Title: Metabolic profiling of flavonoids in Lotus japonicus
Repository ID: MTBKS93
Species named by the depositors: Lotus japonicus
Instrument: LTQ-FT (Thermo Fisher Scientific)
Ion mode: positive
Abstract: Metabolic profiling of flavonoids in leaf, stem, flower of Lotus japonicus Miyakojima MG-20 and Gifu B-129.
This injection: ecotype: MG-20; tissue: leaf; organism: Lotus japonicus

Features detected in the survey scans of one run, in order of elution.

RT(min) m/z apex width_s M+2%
41.93 905.468 8.8e3 4 -
41.95 235.180 2.3e4 19 -
41.95 740.429 1.1e4 21 -
41.95 405.208 9.3e3 59 -
41.95 887.912 8.6e3 20 -
41.98 455.225 8.1e3 9 -
42.01 887.711 6.5e3 22 -
42.03 739.927 1.5e4 16 -
42.03 624.228 1.2e4 9 -
42.05 308.000 2.0e4 12 -
42.05 943.525 1.8e4 9 14
42.05 888.112 7.4e3 16 -
42.05 888.312 6.3e3 13 -
42.06 249.206 2.0e4 52 -
42.06 740.095 1.8e4 18 -
42.06 883.359 8.2e3 11 -
42.06 629.184 7.0e3 10 -
42.06 311.995 6.8e3 13 -
42.08 629.230 1.1e4 9 -
42.08 607.202 7.1e3 10 -
42.10 309.998 1.8e4 17 -
42.10 634.185 1.1e4 10 -
42.10 379.038 6.8e3 30 -
42.10 405.210 6.1e3 7 -
42.13 728.310 8.4e3 8 -
42.17 679.223 8.8e3 10 -
42.17 698.323 6.9e3 10 -
42.20 813.355 1.4e4 8 -
42.22 377.041 7.5e3 43 -
42.24 308.000 1.9e4 10 -
42.24 309.997 1.8e4 5 -
42.24 311.995 6.2e3 7 -
42.31 570.239 1.8e4 9 -
42.31 575.194 7.3e3 8 -
42.32 309.997 1.7e4 7 -
42.34 271.185 6.2e3 5 -
42.37 679.223 6.7e3 9 -
42.39 873.207 7.1e3 8 -
42.41 309.997 1.7e4 4 -
42.43 1019.338 8.5e3 10 -
